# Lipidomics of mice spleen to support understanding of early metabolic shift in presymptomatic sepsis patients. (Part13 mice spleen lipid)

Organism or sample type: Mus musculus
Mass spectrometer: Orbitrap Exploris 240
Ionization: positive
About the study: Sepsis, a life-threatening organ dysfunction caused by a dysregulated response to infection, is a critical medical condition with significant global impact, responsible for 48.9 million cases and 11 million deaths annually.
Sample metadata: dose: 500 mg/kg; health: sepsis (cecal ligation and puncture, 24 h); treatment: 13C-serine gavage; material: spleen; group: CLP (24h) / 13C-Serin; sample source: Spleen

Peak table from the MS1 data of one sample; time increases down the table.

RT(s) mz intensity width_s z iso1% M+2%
196 596.135 2.8e5 3 3 161 -
197 503.108 3.3e6 4 1 44 24
197 559.131 2.0e6 3 1 47 31
197 575.105 1.6e6 5 1 43 39
197 596.223 1.0e6 5 1 48 37
197 527.403 3.1e5 6 2 34 -
197 507.103 2.5e6 4 1 51 30
197 568.192 2.1e6 3 1 50 32
197 778.211 1.9e6 4 1 65 55
197 656.226 1.6e6 8 1 61 40
197 505.086 6.8e5 4 1 40 -
197 431.068 4.8e5 5 1 45 22
197 552.161 2.8e5 3 - - -
198 521.117 1.5e6 4 - - -
198 470.421 9.1e5 4 1 35 -
198 522.117 8.9e5 3 1 46 -
198 552.447 5.0e5 4 1 35 -
198 649.124 4.6e5 5 1 66 58
198 764.159 4.4e5 4 1 71 62
198 633.150 4.3e5 6 1 60 40
198 336.326 3.1e5 6 - - -
198 684.257 2.9e5 3 1 52 -
199 688.162 7.6e5 7 1 58 51
199 522.436 2.9e5 3 1 29 -
199 414.358 7.0e5 3 1 20 -
200 241.180 1.9e6 3 1 18 -
200 388.342 1.4e6 3 1 23 -
200 402.358 5.5e5 5 - - -
201 840.159 5.8e5 4 1 63 58
201 593.158 1.7e6 4 1 51 40
201 508.421 4.7e5 3 1 27 -
201 690.142 3.3e5 3 1 44 61
202 588.447 1.2e6 3 1 39 -
202 593.402 8.3e5 3 1 36 -
203 644.511 7.1e5 4 1 39 -
204 778.211 8.4e5 5 1 69 -
205 452.446 1.2e6 4 1 35 -
206 355.070 2.4e6 5 1 29 18
206 499.107 6.1e5 3 1 40 31
206 299.078 3.8e5 4 1 14 -
206 340.285 3.8e5 4 2 56 -
206 552.462 3.0e5 5 1 39 -
207 297.082 3.3e6 4 - - -
207 299.062 1.6e6 5 - - -
207 461.151 9.1e5 3 1 42 28
207 633.146 7.4e5 2 1 51 -
207 298.082 7.0e5 4 - - -
207 506.209 6.7e5 3 1 41 24
207 281.051 5.5e5 4 1 19 14
207 482.173 4.9e5 3 1 21 -
207 221.084 4.6e5 3 - - -
207 239.095 3.6e5 4 1 18 -
207 479.373 3.3e5 4 1 35 -
207 300.061 3.2e5 5 - - -
207 593.158 2.2e6 4 1 60 -
207 656.226 2.2e6 4 1 58 -
207 431.068 1.7e6 4 1 44 28
207 670.242 1.1e6 5 1 50 -
207 611.168 8.5e5 4 - - -
207 649.124 7.1e5 4 1 60 -
207 684.258 5.8e5 4 1 52 -
207 429.089 5.6e5 5 1 44 35
207 612.167 5.5e5 4 1 56 22
207 503.107 4.3e5 4 1 44 24
208 595.135 3.1e6 3 1 59 43
208 651.102 2.2e6 3 1 53 49
208 521.118 2.2e6 4 1 49 28
208 686.234 8.6e5 3 - - -
208 687.235 6.3e5 3 1 59 30
208 523.096 5.9e5 3 1 47 36
208 563.074 3.3e5 4 1 52 36
208 635.128 3.0e6 3 1 56 40
208 672.219 2.3e6 3 1 62 45
208 788.551 4.0e5 3 - - -
208 640.231 3.9e5 3 1 58 29
209 338.342 7.5e5 3 1 24 -
211 512.467 5.4e5 5 1 34 -
212 558.406 5.3e5 3 1 34 -
212 690.140 6.6e5 4 1 63 51
214 546.407 2.9e6 4 1 33 7
214 473.318 1.6e6 4 1 29 -
214 584.452 7.2e5 4 1 38 -
214 360.363 4.9e5 41 - - -
214 518.375 4.4e5 4 1 38 -
214 368.425 3.5e6 4 1 27 4
214 223.064 1.3e6 5 - - -
214 630.195 9.6e5 13 1 47 15
215 299.062 2.6e6 5 - - -
215 202.078 1.8e6 3 - - -
215 580.192 1.8e6 3 1 36 27
215 297.082 1.1e6 5 1 20 14
215 559.074 1.1e6 4 1 45 35
215 503.108 9.6e5 4 1 39 18
215 281.052 6.1e5 5 - - -
215 300.061 5.4e5 5 - - -
215 225.043 5.0e5 4 - - -
215 203.086 4.5e5 3 - - -
215 543.100 3.6e5 4 1 56 -
215 301.058 3.0e5 5 - - -
215 552.160 2.9e5 5 - - -
216 688.198 4.2e5 4 1 66 64
217 355.070 1.2e6 5 1 26 15
218 478.178 1.2e6 4 1 40 27
218 499.107 3.3e5 3 1 38 -
218 362.298 2.0e6 4 2 51 -
218 688.162 8.0e5 6 1 64 48
220 562.402 9.6e5 3 1 45 -
220 489.313 4.3e5 3 1 36 -
222 518.376 3.0e6 3 1 36 7
222 481.284 1.8e6 3 1 32 -
222 502.344 4.1e5 3 - - -
222 403.240 3.6e5 3 - - -
222 547.410 2.8e5 3 - - -
222 560.423 1.0e6 3 - - -
224 281.051 3.0e6 5 - - -
225 717.229 3.8e6 5 - - -
225 651.147 3.0e6 3 - - -
225 227.452 3.0e6 4 - - -
225 743.240 2.9e6 5 - - -
225 227.022 2.6e6 5 - - -
225 225.060 2.0e6 5 - - -
226 884.544 3.5e6 6 - - -
226 285.010 3.1e6 4 - - -
226 248.059 2.9e6 4 - - -
226 631.192 2.1e6 4 - - -
228 521.118 3.1e6 4 - - -
228 597.155 1.0e6 3 - - -
228 649.124 2.1e6 3 1 48 -
228 523.116 9.0e5 3 - - -
229 633.151 2.9e6 4 1 63 -
229 670.241 1.1e6 4 - - -
230 300.145 5.6e5 54 - - -
230 389.397 3.6e5 22 - - -
231 572.422 2.8e6 5 1 46 10
231 499.333 1.3e6 5 1 30 -
231 613.165 3.3e5 3 1 48 -
232 354.409 1.5e6 5 1 30 -
232 554.176 4.7e5 25 - - -
232 544.391 4.4e5 4 - - -
232 612.165 3.2e5 5 - - -
233 669.155 7.0e5 3 - - -
233 671.153 4.0e5 4 1 43 -
233 747.237 3.2e5 3 - - -
234 670.153 5.0e5 4 - - -
234 709.146 4.7e5 5 1 71 57
234 734.224 3.1e5 3 1 55 -
235 360.324 2.1e6 4 1 23 -
236 340.394 3.1e6 5 1 25 4
236 860.544 1.7e6 4 1 53 21
236 321.315 7.4e5 4 1 27 -
236 422.294 6.5e5 5 1 23 -
236 560.423 6.1e5 4 1 42 -
236 697.658 4.6e5 4 1 41 -
236 487.333 4.0e5 3 1 25 -
237 691.160 1.9e6 6 1 36 16
237 744.224 7.8e5 5 1 48 -
237 716.193 5.0e5 5 1 60 37
241 886.559 4.6e5 5 1 54 16
241 612.164 3.3e5 6 - - -
241 836.254 3.1e5 4 1 73 70
242 593.158 1.0e6 5 - - -
242 371.240 3.9e5 4 1 21 -
242 780.190 3.3e5 4 1 72 66
243 669.155 3.8e6 4 1 63 50
243 760.254 2.7e6 4 1 67 55
243 706.191 2.6e6 3 1 43 17
243 822.147 2.5e6 5 1 76 62
243 586.438 1.8e6 4 1 45 11
243 746.238 1.5e6 5 1 68 48
243 513.349 1.2e6 4 1 32 -
243 850.179 3.2e5 5 1 75 61
243 732.223 2.8e6 5 1 66 49
243 709.148 1.6e6 5 1 61 46
243 725.120 6.9e5 5 1 61 52
243 819.517 4.1e5 5 - - -
243 572.421 3.4e5 4 1 52 -
243 841.499 3.3e5 4 1 44 -
244 836.544 2.2e6 5 1 53 17
244 764.180 2.9e5 7 1 53 -
245 538.181 2.7e6 5 1 49 35
245 598.148 8.8e5 3 - - -
245 429.089 5.7e5 6 1 33 19
245 543.510 3.3e6 5 1 35 7
245 398.399 6.0e5 5 1 28 -
245 529.494 6.0e5 5 1 36 -
245 508.376 5.8e5 5 1 31 -
246 492.403 3.4e6 5 1 28 6
246 852.230 1.6e6 5 1 76 68
246 515.479 8.1e5 5 1 30 -
246 270.243 6.0e5 5 - - -
247 675.677 2.3e6 4 1 47 11
247 505.087 1.8e6 4 1 44 36
247 706.212 1.6e6 5 1 37 11
247 685.186 9.9e5 5 1 64 62
247 723.143 8.9e5 5 1 63 62
247 577.127 8.2e5 5 1 60 42
247 489.055 7.5e5 4 1 40 33
247 746.260 4.8e5 4 - - -
247 360.324 4.7e5 5 - - -
247 312.326 4.5e5 3 - - -
